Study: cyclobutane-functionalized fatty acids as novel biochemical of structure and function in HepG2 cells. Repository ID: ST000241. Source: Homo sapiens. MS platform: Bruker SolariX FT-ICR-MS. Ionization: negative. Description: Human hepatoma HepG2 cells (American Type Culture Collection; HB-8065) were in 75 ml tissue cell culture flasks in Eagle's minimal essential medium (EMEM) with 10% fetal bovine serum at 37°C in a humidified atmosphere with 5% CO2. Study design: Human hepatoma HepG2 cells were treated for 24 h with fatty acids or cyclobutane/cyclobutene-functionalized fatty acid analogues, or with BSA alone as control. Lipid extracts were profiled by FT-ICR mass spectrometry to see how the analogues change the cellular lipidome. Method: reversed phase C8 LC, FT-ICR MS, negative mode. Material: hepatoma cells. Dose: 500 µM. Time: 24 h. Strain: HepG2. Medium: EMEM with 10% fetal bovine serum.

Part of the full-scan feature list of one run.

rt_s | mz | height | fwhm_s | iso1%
2351 | 459.196 | 7.0e4 | 17 | -
2353 | 845.543 | 1.3e5 | 13 | -
2354 | 844.507 | 1.3e5 | 13 | -
2354 | 833.589 | 9.6e4 | 8 | -
2355 | 1449.910 | 1.3e5 | 8 | -
2355 | 778.530 | 1.0e5 | 14 | -
2355 | 871.525 | 7.3e4 | 7 | -
2356 | 1423.888 | 1.2e5 | 10 | -
2361 | 766.520 | 1.1e5 | 18 | -
2361 | 896.536 | 1.0e5 | 17 | -
2364 | 1371.857 | 9.0e4 | 7 | -
2365 | 778.531 | 1.1e5 | 15 | -
2366 | 804.542 | 1.3e5 | 6 | -
2366 | 459.196 | 1.0e5 | 13 | -
2367 | 856.573 | 1.1e5 | 7 | -
2369 | 669.055 | 7.3e4 | 5 | -
2371 | 981.096 | 1.2e5 | 14 | -
2379 | 845.542 | 1.1e5 | 15 | -
2380 | 896.536 | 1.0e5 | 17 | -
2382 | 804.557 | 1.3e5 | 31 | -
2382 | 267.530 | 6.5e4 | 8 | -
2383 | 833.587 | 8.0e4 | 8 | -
2386 | 276.203 | 7.0e4 | 6 | -
2389 | 828.574 | 7.2e4 | 9 | -
2390 | 742.521 | 9.2e4 | 6 | -
2394 | 844.508 | 1.1e5 | 22 | -
2394 | 276.203 | 7.3e4 | 8 | -
2396 | 804.558 | 9.5e4 | 9 | -
2400 | 858.599 | 1.1e5 | 31 | -
2401 | 804.542 | 1.4e5 | 61 | -
2401 | 778.530 | 1.2e5 | 10 | -
2402 | 751.514 | 7.7e4 | 12 | -
2406 | 856.574 | 1.0e5 | 5 | -
2408 | 896.536 | 1.2e5 | 6 | -
2408 | 459.196 | 9.4e4 | 22 | -
2414 | 845.542 | 1.1e5 | 4 | -
2417 | 896.537 | 9.9e4 | 12 | -
2422 | 833.588 | 1.1e5 | 39 | -
2422 | 459.196 | 7.3e4 | 5 | -
2423 | 856.574 | 7.7e4 | 7 | -
2434 | 459.196 | 7.2e4 | 8 | -
2435 | 793.515 | 8.6e4 | 7 | -
2436 | 896.536 | 1.3e5 | 13 | -
2436 | 845.541 | 8.9e4 | 8 | -
2437 | 858.654 | 1.4e5 | 32 | -
2438 | 819.528 | 1.1e5 | 39 | -
2440 | 766.520 | 1.1e5 | 10 | -
2444 | 459.196 | 1.1e5 | 22 | -
2449 | 828.574 | 8.2e4 | 6 | -
2454 | 766.520 | 1.0e5 | 6 | -
2455 | 896.536 | 9.4e4 | 6 | -
2457 | 1400.890 | 1.4e5 | 24 | -
2457 | 819.528 | 9.3e4 | 8 | -
2457 | 276.203 | 5.7e4 | 10 | -
2460 | 1451.913 | 1.1e5 | 7 | -
2462 | 844.509 | 9.9e4 | 17 | -
2467 | 804.542 | 1.0e5 | 10 | -
2467 | 267.530 | 6.4e4 | 10 | -
2470 | 742.521 | 1.1e5 | 7 | -
2472 | 896.536 | 1.2e5 | 25 | -
2478 | 459.196 | 8.3e4 | 21 | -
2479 | 750.510 | 1.2e5 | 44 | -
2480 | 1400.890 | 1.2e5 | 26 | -
2481 | 858.654 | 1.4e5 | 21 | -
2481 | 870.523 | 1.1e5 | 13 | -
2487 | 1450.913 | 1.3e5 | 16 | -
2487 | 845.542 | 1.2e5 | 20 | -
2488 | 844.508 | 1.2e5 | 10 | -
2493 | 830.573 | 1.1e5 | 9 | -
2494 | 1393.847 | 1.2e5 | 8 | -
2497 | 778.530 | 1.2e5 | 30 | -
2501 | 833.588 | 1.2e5 | 36 | -
2504 | 856.572 | 9.8e4 | 5 | -
2504 | 981.096 | 1.3e5 | 19 | -
2509 | 276.203 | 6.9e4 | 13 | -
2510 | 859.602 | 8.4e4 | 15 | -
2513 | 981.097 | 1.1e5 | 11 | -
2513 | 669.057 | 8.3e4 | 6 | -
2516 | 1425.899 | 1.5e5 | 5 | -
2517 | 858.654 | 1.4e5 | 73 | -
2517 | 223.036 | 6.7e4 | 6 | -
2520 | 833.587 | 1.2e5 | 14 | -
2523 | 845.542 | 1.2e5 | 16 | -
2526 | 751.514 | 1.1e5 | 5 | -
2528 | 819.527 | 1.0e5 | 10 | -
2529 | 870.523 | 1.1e5 | 14 | -
2530 | 750.511 | 8.2e4 | 10 | -
2530 | 669.085 | 5.9e4 | 6 | -
2530 | 1425.907 | 1.1e5 | 8 | -
2531 | 805.558 | 1.1e5 | 9 | -
2533 | 844.508 | 1.1e5 | 39 | -
2537 | 828.574 | 8.3e4 | 11 | -
2538 | 1451.926 | 1.4e5 | 7 | -
2539 | 859.602 | 9.3e4 | 17 | -
2540 | 1400.892 | 9.2e4 | 9 | -
2541 | 750.511 | 1.3e5 | 10 | -
2541 | 804.542 | 9.6e4 | 9 | -
2543 | 808.576 | 7.0e4 | 5 | -
2544 | 749.563 | 1.5e5 | 56 | -
2544 | 778.531 | 8.1e4 | 6 | -
2546 | 831.637 | 9.0e4 | 4 | -
2547 | 459.196 | 7.6e4 | 11 | -
2548 | 981.098 | 1.0e5 | 10 | -
2548 | 669.056 | 7.4e4 | 8 | -
2548 | 223.036 | 6.2e4 | 10 | -
2549 | 805.558 | 8.3e4 | 20 | -
2550 | 828.084 | 7.0e4 | 8 | -
2550 | 276.203 | 6.9e4 | 27 | -
2556 | 845.543 | 1.2e5 | 9 | -
2557 | 896.536 | 1.4e5 | 83 | -
2558 | 766.520 | 1.0e5 | 25 | -
2559 | 459.196 | 9.6e4 | 9 | -
2564 | 819.527 | 9.1e4 | 5 | -
2565 | 870.522 | 1.2e5 | 35 | -
2570 | 819.527 | 9.4e4 | 10 | -
2571 | 276.203 | 6.2e4 | 20 | -
2573 | 750.510 | 1.1e5 | 5 | -
2574 | 859.603 | 8.7e4 | 6 | -
2578 | 742.521 | 9.4e4 | 12 | -
2579 | 805.559 | 1.0e5 | 4 | -
2581 | 844.508 | 1.1e5 | 9 | -
2583 | 981.096 | 1.4e5 | 43 | -
2589 | 845.543 | 1.0e5 | 5 | -
2591 | 749.562 | 1.4e5 | 25 | -
2592 | 750.510 | 1.2e5 | 17 | -
2593 | 870.522 | 1.0e5 | 17 | -
2601 | 845.542 | 9.0e4 | 12 | -
2602 | 459.196 | 1.0e5 | 8 | -
2604 | 804.557 | 1.5e5 | 50 | 67
2605 | 750.511 | 1.2e5 | 8 | -
2605 | 981.097 | 1.0e5 | 9 | -
2605 | 874.554 | 9.8e4 | 11 | -
2605 | 223.036 | 6.4e4 | 16 | -
2607 | 844.509 | 9.0e4 | 17 | -
2608 | 819.527 | 1.0e5 | 7 | -
2616 | 459.196 | 8.6e4 | 10 | -
2617 | 1397.882 | 9.9e4 | 9 | -
2617 | 790.539 | 7.2e4 | 6 | -
2619 | 766.520 | 1.1e5 | 16 | -
2622 | 749.563 | 1.3e5 | 26 | -
2622 | 750.510 | 1.1e5 | 15 | -
2622 | 981.097 | 1.1e5 | 5 | -
2623 | 870.523 | 1.1e5 | 7 | -
2624 | 1372.870 | 1.2e5 | 17 | -
2625 | 223.036 | 5.8e4 | 7 | -
2626 | 858.655 | 1.5e5 | 61 | -
2631 | 859.601 | 1.2e5 | 21 | -
2632 | 649.830 | 7.6e4 | 8 | -
2633 | 844.509 | 8.7e4 | 7 | -
2638 | 856.573 | 9.4e4 | 12 | -
2641 | 1428.919 | 1.2e5 | 29 | -
2642 | 831.636 | 9.8e4 | 14 | -
2644 | 804.541 | 1.2e5 | 8 | -
2646 | 981.097 | 1.2e5 | 28 | -
2648 | 808.575 | 7.1e4 | 6 | -
2649 | 742.521 | 8.5e4 | 5 | -
2652 | 1428.916 | 1.2e5 | 12 | -
2661 | 896.536 | 1.0e5 | 36 | -
2662 | 276.203 | 5.9e4 | 8 | -
2667 | 669.085 | 8.0e4 | 7 | -
2669 | 459.196 | 8.8e4 | 35 | -
2671 | 1428.919 | 1.3e5 | 20 | -
2674 | 790.539 | 9.8e4 | 13 | -
2678 | 1402.909 | 1.3e5 | 15 | -
2678 | 870.521 | 1.0e5 | 12 | -
2679 | 981.096 | 1.5e5 | 24 | -
2685 | 749.563 | 1.4e5 | 22 | -
2688 | 1402.907 | 1.2e5 | 4 | -
2690 | 858.654 | 1.2e5 | 41 | -
2696 | 1428.917 | 1.4e5 | 27 | -
2697 | 1402.908 | 1.2e5 | 8 | -
2698 | 856.574 | 8.4e4 | 8 | -
2704 | 1421.877 | 1.3e5 | 14 | -
2706 | 870.522 | 1.2e5 | 7 | -
2707 | 1422.879 | 1.1e5 | 9 | -
2708 | 1453.931 | 1.5e5 | 6 | -
2709 | 223.036 | 5.8e4 | 13 | -
2710 | 749.563 | 1.1e5 | 20 | -
2713 | 276.203 | 5.9e4 | 8 | -
2717 | 896.537 | 1.1e5 | 27 | -
2719 | 1428.919 | 1.2e5 | 9 | -
2730 | 276.203 | 5.3e4 | 13 | -
2734 | 808.576 | 1.2e5 | 9 | -
2736 | 982.099 | 1.0e5 | 9 | -
2737 | 830.557 | 1.4e5 | 71 | -
2738 | 870.522 | 1.2e5 | 8 | -
2739 | 896.537 | 1.0e5 | 16 | -
2740 | 276.203 | 6.4e4 | 5 | -
2748 | 831.636 | 1.1e5 | 28 | -
2751 | 858.654 | 1.2e5 | 46 | -
2752 | 828.082 | 7.3e4 | 10 | -
2753 | 750.511 | 1.1e5 | 6 | -
2754 | 1428.916 | 1.3e5 | 29 | -
2758 | 859.602 | 1.1e5 | 21 | -
2759 | 870.524 | 1.0e5 | 7 | -
2760 | 223.036 | 5.7e4 | 12 | -
2763 | 1451.925 | 1.4e5 | 4 | -
2763 | 649.816 | 7.2e4 | 9 | -
2765 | 808.577 | 1.2e5 | 24 | -
2775 | 896.536 | 1.4e5 | 8 | -
